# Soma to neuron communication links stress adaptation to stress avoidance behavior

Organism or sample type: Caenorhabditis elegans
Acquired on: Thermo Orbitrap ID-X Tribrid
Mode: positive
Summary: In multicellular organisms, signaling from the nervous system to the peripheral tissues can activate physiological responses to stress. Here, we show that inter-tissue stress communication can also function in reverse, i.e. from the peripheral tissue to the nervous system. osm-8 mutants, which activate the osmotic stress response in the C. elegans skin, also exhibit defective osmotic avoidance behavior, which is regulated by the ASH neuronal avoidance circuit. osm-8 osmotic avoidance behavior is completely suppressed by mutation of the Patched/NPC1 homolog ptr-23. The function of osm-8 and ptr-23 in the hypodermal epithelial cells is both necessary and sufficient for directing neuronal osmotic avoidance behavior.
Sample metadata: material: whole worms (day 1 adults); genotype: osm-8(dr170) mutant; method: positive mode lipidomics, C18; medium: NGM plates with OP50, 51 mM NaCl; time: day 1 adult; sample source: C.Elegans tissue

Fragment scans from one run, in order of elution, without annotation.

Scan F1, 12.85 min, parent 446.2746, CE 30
59.060 28
88.112 100
102.127 25
105.030 22

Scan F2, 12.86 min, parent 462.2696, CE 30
83.085 26
88.112 100
102.128 35
274.794 24

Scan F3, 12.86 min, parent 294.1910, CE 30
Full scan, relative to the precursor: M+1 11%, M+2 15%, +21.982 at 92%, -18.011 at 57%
75.045 93
95.913 92
100.634 100
127.465 90

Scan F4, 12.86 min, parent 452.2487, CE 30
54.601 88
62.104 93
68.866 94
72.366 86
75.913 82
78.345 79
129.322 100
133.086 84
152.519 91
295.271 84

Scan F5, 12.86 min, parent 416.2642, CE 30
59.060 44
74.097 31
88.112 100
102.128 36
123.080 42
179.106 31

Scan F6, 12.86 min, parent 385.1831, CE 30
88.112 93
97.065 100
109.065 74

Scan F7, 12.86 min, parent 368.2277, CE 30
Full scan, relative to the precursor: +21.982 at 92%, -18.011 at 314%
56.878 83
60.609 66
63.387 74
85.328 85
92.232 81
258.894 78
346.044 100

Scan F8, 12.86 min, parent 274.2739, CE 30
59.160 17
65.501 15
193.122 26
239.127 23
274.274 100

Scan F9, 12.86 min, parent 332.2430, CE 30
59.060 48
88.112 100
141.059 47
169.087 57
217.754 46

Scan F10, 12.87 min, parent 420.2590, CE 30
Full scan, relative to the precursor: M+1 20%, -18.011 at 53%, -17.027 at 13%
56.131 73
57.188 68
73.744 66
86.572 71
88.112 100
99.554 71
137.036 65

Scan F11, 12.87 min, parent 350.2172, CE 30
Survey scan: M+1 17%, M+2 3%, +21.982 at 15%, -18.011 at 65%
59.729 100
86.199 92
276.650 86

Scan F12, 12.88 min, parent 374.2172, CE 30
74.096 34
88.112 100
102.950 28
209.906 33
262.793 31
349.690 31

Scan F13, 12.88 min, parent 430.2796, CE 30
51.709 19
59.060 28
88.112 100
88.260 19
181.456 21
251.892 24
335.496 20

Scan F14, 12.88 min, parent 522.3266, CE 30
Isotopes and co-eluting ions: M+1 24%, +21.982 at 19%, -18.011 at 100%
56.803 61
59.049 63
70.168 72
88.112 100
119.059 61
272.537 64

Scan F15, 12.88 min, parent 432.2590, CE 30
88.112 100
97.064 16
144.989 17
221.057 15

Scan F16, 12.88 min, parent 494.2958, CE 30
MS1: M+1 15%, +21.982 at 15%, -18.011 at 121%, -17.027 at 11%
68.101 62
123.082 67
128.108 62
160.942 100
281.872 61
325.982 71
346.933 68
386.787 75

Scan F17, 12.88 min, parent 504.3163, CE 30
59.060 33
88.112 100
123.081 24
447.305 27

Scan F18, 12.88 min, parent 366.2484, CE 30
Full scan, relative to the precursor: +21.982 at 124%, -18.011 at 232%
63.159 91
69.527 96
72.477 100
77.578 84
83.799 79
98.565 86
102.415 86
106.052 85

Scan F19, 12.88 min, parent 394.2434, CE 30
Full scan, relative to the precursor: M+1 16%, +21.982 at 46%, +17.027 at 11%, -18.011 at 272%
102.924 85
194.307 100
195.122 97
208.042 84

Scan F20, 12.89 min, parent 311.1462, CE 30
67.405 78
70.525 84
87.726 100
93.591 79
123.040 78
123.081 95
150.668 81
242.147 87

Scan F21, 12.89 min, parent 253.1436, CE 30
58.558 76
77.778 84
88.999 75
115.180 64
155.360 67
253.141 100

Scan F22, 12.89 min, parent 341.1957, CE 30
66.528 85
70.457 100
73.222 86
79.947 86
95.383 83
117.097 75

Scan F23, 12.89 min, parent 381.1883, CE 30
109.101 100
233.969 86
318.756 92
323.265 94
345.429 87

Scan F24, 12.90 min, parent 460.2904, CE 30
59.060 42
88.112 100
102.127 36
119.086 72
159.065 72
186.070 27
298.974 27
349.218 25
383.317 69

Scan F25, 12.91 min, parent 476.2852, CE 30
57.948 40
59.060 68
74.096 64
88.112 100
97.065 45
102.127 52
257.988 39

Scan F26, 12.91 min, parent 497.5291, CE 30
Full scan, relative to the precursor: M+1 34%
59.060 86
66.021 66
79.069 72
88.112 100
97.101 80

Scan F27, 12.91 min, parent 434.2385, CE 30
59.060 36
62.945 29
74.096 74
80.989 35
88.112 100
97.065 35
235.936 36

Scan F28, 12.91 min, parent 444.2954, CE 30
59.060 33
72.091 35
88.112 100
102.127 26

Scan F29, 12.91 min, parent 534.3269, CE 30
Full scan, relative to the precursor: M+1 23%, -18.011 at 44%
88.112 100
106.914 48
379.241 46
447.039 44

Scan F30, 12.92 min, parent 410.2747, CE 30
53.954 71
56.095 75
69.510 65
78.691 72
93.141 81
97.064 100
100.457 72
140.204 81
